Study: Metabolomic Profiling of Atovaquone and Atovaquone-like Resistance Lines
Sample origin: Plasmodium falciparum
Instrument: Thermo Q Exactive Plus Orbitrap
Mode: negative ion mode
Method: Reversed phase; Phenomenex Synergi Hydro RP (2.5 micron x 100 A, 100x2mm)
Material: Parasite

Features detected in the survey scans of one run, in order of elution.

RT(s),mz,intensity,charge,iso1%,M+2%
661,282.169,2.4e5,-,-,-
661,364.172,9.6e4,1,20,-
661,451.352,8.1e4,1,28,-
661,369.157,5.9e4,-,-,-
661,378.188,3.0e5,-,-,-
661,344.281,8.5e4,-,-,-
662,306.229,1.7e5,1,22,-
662,206.119,7.6e4,-,-,-
662,216.188,7.2e4,-,-,-
663,274.202,2.1e5,1,15,-
663,366.178,9.6e4,-,-,-
663,272.140,7.1e4,-,-,-
663,390.286,8.0e4,1,28,-
666,275.202,8.7e4,-,-,-
667,429.370,5.1e4,-,-,-
667,204.124,2.4e5,-,-,-
667,379.191,5.6e4,-,-,-
670,177.077,1.3e5,-,-,-
672,388.271,1.2e5,1,24,-
672,295.041,4.5e4,-,-,-
673,218.103,1.0e5,-,-,-
674,213.038,2.7e5,-,-,-
676,204.124,2.3e5,-,-,-
676,141.000,4.6e4,-,-,-
680,166.087,1.1e5,-,-,-
680,353.162,5.5e4,-,-,-
682,183.005,4.8e4,-,-,-
685,143.035,7.8e4,-,-,-
685,118.023,4.6e4,-,-,-
686,238.085,4.8e4,-,-,-
687,185.007,4.8e4,-,-,-
688,199.022,1.5e5,-,-,-
688,116.035,2.6e5,-,-,-
691,204.124,2.4e5,-,-,-
691,234.106,2.1e5,-,-,-
691,262.130,1.8e5,-,-,-
691,221.004,5.3e4,-,-,-
691,213.075,1.2e5,-,-,-
691,345.010,8.6e4,-,-,-
692,277.129,1.0e5,-,-,-
693,313.022,6.0e4,-,-,-
694,231.019,9.1e4,-,-,-
694,237.036,8.9e4,-,-,-
694,146.025,6.6e4,-,-,-
695,216.160,2.3e5,-,-,-
696,261.134,1.8e5,-,-,-
696,409.041,1.3e5,-,-,-
699,390.232,9.6e4,-,-,-
700,181.048,1.2e5,-,-,-
701,205.072,1.6e5,-,-,-
701,265.002,1.2e5,-,-,-
701,141.000,5.0e4,-,-,-
703,328.041,4.8e4,-,-,-
703,415.058,4.4e4,-,-,-
704,333.054,2.2e5,-,-,-
705,208.075,1.1e5,-,-,-
705,168.067,1.0e5,-,-,-
705,233.122,5.9e4,-,-,-
705,280.159,6.4e4,-,-,-
705,257.187,5.8e4,-,-,-
706,222.090,1.0e5,-,-,-
706,161.889,6.5e4,-,-,-
706,263.012,6.7e4,-,-,-
706,158.890,6.0e4,-,-,-
707,252.055,8.0e4,-,-,-
707,275.114,6.0e4,-,-,-
709,209.041,5.0e4,-,-,-
709,168.067,1.1e5,-,-,-
709,162.888,7.0e4,-,-,-
709,417.334,5.7e4,-,-,-
709,247.138,5.1e4,-,-,-
711,404.302,8.0e4,-,-,-
711,280.132,4.8e4,-,-,-
712,169.012,1.2e5,-,-,-
712,223.059,1.2e5,-,-,-
712,164.889,9.7e4,-,-,-
712,160.889,4.4e4,-,-,-
712,189.077,1.5e5,-,-,-
712,286.239,6.9e4,-,-,-
712,176.909,5.1e4,-,-,-
713,336.104,4.6e4,-,-,-
716,127.040,9.7e4,-,-,-
717,158.983,6.5e4,-,-,-
717,186.002,4.7e4,-,-,-
717,196.092,1.8e5,-,-,-
718,184.115,4.4e4,-,-,-
718,291.038,8.3e4,-,-,-
719,307.114,7.2e4,-,-,-
720,184.031,9.9e4,-,-,-
720,142.059,7.1e4,-,-,-
721,227.054,1.3e5,-,-,-
721,293.062,7.2e4,-,-,-
721,195.099,4.9e4,-,-,-
721,341.017,4.7e4,-,-,-
721,437.072,5.1e4,-,-,-
723,265.030,2.6e5,-,-,-
723,225.038,9.5e4,-,-,-
723,259.013,9.0e4,-,-,-
723,160.893,8.5e4,-,-,-
723,145.004,6.1e4,-,-,-
723,353.162,5.9e4,-,-,-
723,211.059,2.3e5,-,-,-
723,347.034,6.1e4,-,-,-
725,304.157,5.4e4,-,-,-
726,155.033,3.0e5,-,-,-
726,189.058,5.5e4,-,-,-
726,203.073,5.4e4,-,-,-
726,264.109,4.5e4,-,-,-
726,131.071,2.6e5,-,-,-
726,229.057,7.0e4,-,-,-
726,166.051,4.6e4,-,-,-
727,246.038,1.1e5,-,-,-
727,202.126,6.7e4,-,-,-
727,174.077,1.7e5,-,-,-
727,198.083,9.3e4,-,-,-
727,147.047,6.7e4,-,-,-
727,198.038,6.2e4,-,-,-
728,127.040,1.2e5,-,-,-
728,276.145,5.7e4,-,-,-
729,355.069,1.5e5,-,-,-
729,265.169,6.7e4,-,-,-
729,274.130,5.3e4,-,-,-
730,173.101,2.7e5,1,8,-
730,383.100,4.5e4,-,-,-
730,279.082,2.8e5,-,-,-
730,273.066,2.8e5,-,-,-
730,183.033,1.2e5,-,-,-
730,223.145,9.0e4,-,-,-
730,254.176,8.8e4,-,-,-
730,249.134,8.8e4,-,-,-
730,190.077,8.3e4,-,-,-
730,361.086,7.5e4,-,-,-
730,236.129,6.3e4,-,-,-
730,301.097,5.3e4,-,-,-
734,191.073,2.8e5,-,-,-
734,213.125,7.5e4,-,-,-
734,179.092,6.8e4,-,-,-
734,285.255,5.8e4,-,-,-
735,247.174,1.2e5,-,-,-
735,263.150,5.5e4,-,-,-
735,171.052,5.3e4,-,-,-
735,115.004,2.4e5,-,-,-
735,239.042,6.2e4,-,-,-
735,149.062,5.3e4,-,-,-
736,346.279,5.6e4,-,-,-
736,201.169,1.4e5,-,-,-
737,261.145,5.0e4,-,-,-
738,157.050,2.1e5,-,-,-
739,275.198,8.1e4,-,-,-
739,317.245,7.9e4,-,-,-
741,151.061,3.0e5,-,-,-
741,235.119,1.6e5,-,-,-
741,216.188,5.3e4,-,-,-
742,262.166,1.2e5,-,-,-
742,159.030,7.3e4,-,-,-
744,344.244,1.3e5,-,-,-
745,204.124,2.1e5,-,-,-
745,217.108,1.6e5,1,13,-
745,243.171,7.8e4,-,-,-
745,113.024,6.6e4,-,-,-
746,173.129,1.4e5,-,-,-
746,297.255,7.2e4,-,-,-
747,161.045,1.2e5,-,-,-
747,227.176,1.4e5,-,-,-
749,356.261,1.1e5,-,-,-
749,418.318,1.0e5,-,-,-
750,645.485,5.7e4,-,-,-
750,357.276,2.6e5,1,22,-
751,345.276,2.8e5,-,-,-
751,147.030,1.6e5,-,-,-
751,138.056,4.8e4,-,-,-
751,359.292,1.5e5,-,-,-
751,343.260,1.3e5,1,24,-
751,119.035,1.3e5,-,-,-
751,221.103,5.7e4,-,-,-
751,281.223,5.5e4,-,-,-
751,141.000,4.9e4,-,-,-
751,314.245,4.5e4,-,-,-
752,234.135,2.6e5,-,-,-
752,245.150,8.4e4,-,-,-
754,331.260,1.1e5,-,-,-
754,151.040,1.1e5,-,-,-
754,216.188,7.8e4,-,-,-
754,245.195,5.5e4,-,-,-
754,244.211,4.8e4,-,-,-
756,389.302,6.8e4,-,-,-
757,248.114,5.8e4,-,-,-
758,279.184,1.2e5,-,-,-
758,268.192,6.6e4,-,-,-
758,458.396,6.1e4,-,-,-
760,119.035,8.0e4,-,-,-
760,290.161,1.3e5,-,-,-
760,333.232,7.0e4,-,-,-
760,141.034,4.7e4,-,-,-
761,471.307,4.5e4,-,-,-
762,186.077,2.8e5,1,9,-
762,133.014,2.4e5,-,-,-
763,244.155,2.9e5,-,-,-
763,316.140,1.3e5,-,-,-
763,459.344,4.7e4,-,-,-
764,228.124,2.5e5,-,-,-
764,256.119,2.1e5,1,14,-
764,209.059,7.5e4,-,-,-
764,266.153,5.9e4,-,-,-
764,294.093,5.3e4,-,-,-
765,292.096,2.0e5,-,-,-
765,173.045,1.9e5,-,-,-
765,360.167,5.0e4,-,-,-
765,315.106,8.4e4,-,-,-
766,320.206,6.2e4,-,-,-
766,127.040,2.3e5,-,-,-
766,227.054,1.6e5,-,-,-
766,249.035,1.1e5,-,-,-
766,197.043,9.5e4,-,-,-
767,194.118,7.9e4,-,-,-
767,229.108,5.3e4,-,-,-
768,243.019,4.8e4,-,-,-
769,318.229,4.8e4,-,-,-
769,271.203,7.7e4,-,-,-
770,238.085,7.6e4,-,-,-
771,174.077,1.9e5,-,-,-
771,144.066,9.3e4,-,-,-
771,348.203,5.0e4,-,-,-
771,210.150,2.8e5,-,-,-
771,290.197,2.0e5,-,-,-
771,127.040,1.8e5,-,-,-
771,340.210,9.8e4,-,-,-
771,141.053,5.5e4,-,-,-
771,139.040,4.6e4,-,-,-
772,202.108,2.1e5,-,-,-
775,324.185,7.5e4,-,-,-
775,119.035,7.2e4,-,-,-
775,256.192,5.4e4,-,-,-
775,238.070,4.7e4,-,-,-
775,286.130,4.5e4,-,-,-
775,194.043,2.8e5,-,-,-
775,199.059,2.4e5,-,-,-
775,255.233,1.5e5,-,-,-
775,113.022,1.3e5,-,-,-
775,208.075,9.8e4,-,-,-
775,255.121,6.0e4,-,-,-
775,343.224,4.7e4,-,-,-
776,276.046,1.2e5,-,-,-
776,309.093,7.8e4,-,-,-
776,270.030,6.9e4,-,-,-
776,222.075,5.4e4,-,-,-
776,131.035,2.7e5,-,-,-
776,387.287,1.6e5,-,-,-
776,241.069,1.1e5,-,-,-
776,304.213,5.7e4,-,-,-
777,357.203,7.0e4,-,-,-
777,360.239,5.3e4,-,-,-
777,241.108,5.1e4,-,-,-
777,139.088,4.6e4,-,-,-
778,189.094,5.8e4,-,-,-
780,310.200,2.4e5,1,16,-
780,387.323,1.3e5,-,-,-
780,401.302,1.1e5,-,-,-
780,318.192,7.9e4,-,-,-
780,321.231,7.4e4,-,-,-
780,119.035,6.5e4,-,-,-
782,290.214,8.1e4,-,-,-
783,443.349,5.4e4,-,-,-
784,286.239,2.4e5,1,17,-
785,155.091,7.0e4,-,-,-
786,247.155,6.1e4,-,-,-
787,173.045,2.3e5,-,-,-
787,188.093,2.3e5,-,-,-
787,429.333,6.2e4,-,-,-
787,242.212,3.0e5,1,15,-
787,240.124,2.9e5,-,-,-
787,161.045,1.4e5,-,-,-
787,259.202,1.4e5,-,-,-
787,401.338,1.3e5,1,24,-
787,240.160,8.9e4,-,-,-
787,276.992,8.2e4,-,-,-
787,119.035,7.8e4,-,-,-
787,267.085,6.2e4,-,-,-
787,157.106,5.3e4,-,-,-
788,226.978,4.7e4,-,-,-
790,252.119,6.2e4,-,-,-
790,250.121,1.8e5,-,-,-
791,145.014,5.2e4,-,-,-
791,316.177,5.6e4,-,-,-
791,211.022,4.4e4,-,-,-
792,302.197,1.5e5,-,-,-
792,210.114,1.1e5,-,-,-
794,203.092,1.3e5,-,-,-
794,277.192,4.6e4,-,-,-
794,174.085,1.7e5,-,-,-
794,275.169,1.5e5,-,-,-
794,266.212,1.2e5,-,-,-
794,175.061,1.1e5,-,-,-
795,153.056,1.8e5,-,-,-
795,181.098,9.1e4,-,-,-
795,243.085,4.6e4,-,-,-
795,231.179,2.2e5,-,-,-
796,130.051,2.5e5,-,-,-
796,197.082,7.8e4,-,-,-
796,287.198,5.9e4,-,-,-
797,272.223,1.7e5,1,21,-
797,273.095,9.4e4,-,-,-
798,254.176,1.0e5,-,-,-
798,189.040,6.0e4,-,-,-
798,142.087,1.5e5,-,-,-
798,119.035,5.9e4,-,-,-
798,181.087,4.8e4,-,-,-
799,181.135,4.6e4,-,-,-
800,222.113,1.0e5,-,-,-
800,312.179,7.4e4,-,-,-
801,165.056,1.4e5,-,-,-
801,288.145,1.1e5,-,-,-
801,243.124,5.7e4,-,-,-
801,198.150,5.7e4,-,-,-
801,169.070,5.1e4,-,-,-
801,254.103,8.3e4,-,-,-
801,144.103,5.4e4,-,-,-
801,172.070,5.0e4,-,-,-
802,276.182,1.2e5,-,-,-
802,165.103,9.1e4,-,-,-
802,175.025,5.7e4,-,-,-
802,307.077,5.3e4,-,-,-
803,132.923,8.6e4,-,-,-
803,155.035,7.3e4,-,-,-
803,205.108,5.0e4,-,-,-
804,255.124,1.1e5,-,-,-
805,241.192,1.7e5,-,-,-
805,164.035,1.2e5,-,-,-
805,233.159,5.4e4,-,-,-
805,241.127,4.7e4,-,-,-
806,147.030,1.1e5,-,-,-
808,181.048,8.9e4,-,-,-
809,270.171,1.7e5,-,-,-
809,253.106,5.5e4,-,-,-
809,193.171,4.7e4,-,-,-
809,199.007,1.7e5,-,-,-
809,214.109,1.2e5,-,-,-
810,258.098,8.2e4,-,-,-
811,149.024,1.9e5,-,-,-
812,369.155,5.0e4,-,-,-
812,191.056,5.0e4,-,-,-
812,241.069,1.1e5,-,-,-
813,371.292,5.6e4,-,-,-
814,119.035,5.5e4,-,-,-
814,206.119,5.1e4,-,-,-
815,182.082,8.2e4,-,-,-
815,241.106,7.1e4,-,-,-
815,180.067,5.8e4,-,-,-
815,142.051,1.6e5,-,-,-
816,210.041,9.1e4,-,-,-
816,138.971,5.5e4,-,-,-
817,260.187,6.3e4,-,-,-
817,254.103,2.3e5,-,-,-
817,211.098,1.0e5,-,-,-
818,369.157,6.1e4,-,-,-
818,281.248,5.8e4,-,-,-
819,167.069,2.5e5,-,-,-
819,172.134,1.4e5,-,-,-
819,153.056,1.3e5,-,-,-
819,182.119,1.3e5,-,-,-
819,196.098,1.0e5,-,-,-
819,184.061,9.5e4,-,-,-
819,131.944,9.1e4,-,-,-
819,147.047,7.5e4,-,-,-
819,295.077,7.5e4,-,-,-
819,128.072,7.2e4,-,-,-
819,119.035,5.9e4,-,-,-
819,369.276,5.7e4,-,-,-
819,184.115,5.2e4,-,-,-
819,274.130,4.6e4,-,-,-
820,299.234,2.2e5,1,16,-
820,211.098,1.5e5,-,-,-
820,268.228,1.1e5,-,-,-
820,248.165,8.4e4,-,-,-
820,454.174,4.5e4,-,-,-
822,415.318,1.7e5,1,23,-
822,272.150,9.1e4,-,-,-
822,378.188,1.8e5,1,16,-
822,324.216,1.2e5,-,-,-
822,272.140,5.0e4,-,-,-
822,459.344,4.6e4,-,-,-
822,215.179,4.5e4,-,-,-
823,319.209,6.6e4,-,-,-
823,451.352,6.3e4,-,-,-
823,443.349,5.0e4,-,-,-
823,275.202,7.2e4,-,-,-
824,310.169,2.5e5,1,12,-
824,372.171,1.6e5,-,-,-
824,125.061,1.6e5,-,-,-
824,170.991,8.2e4,-,-,-
824,192.139,7.3e4,-,-,-
824,144.992,5.7e4,-,-,-
825,320.206,1.2e5,-,-,-
825,172.062,5.4e4,-,-,-
826,188.093,2.7e5,-,-,-
828,352.211,6.2e4,-,-,-
828,279.046,8.2e4,-,-,-
828,392.242,6.2e4,-,-,-
828,330.192,5.0e4,-,-,-
828,261.095,5.0e4,-,-,-
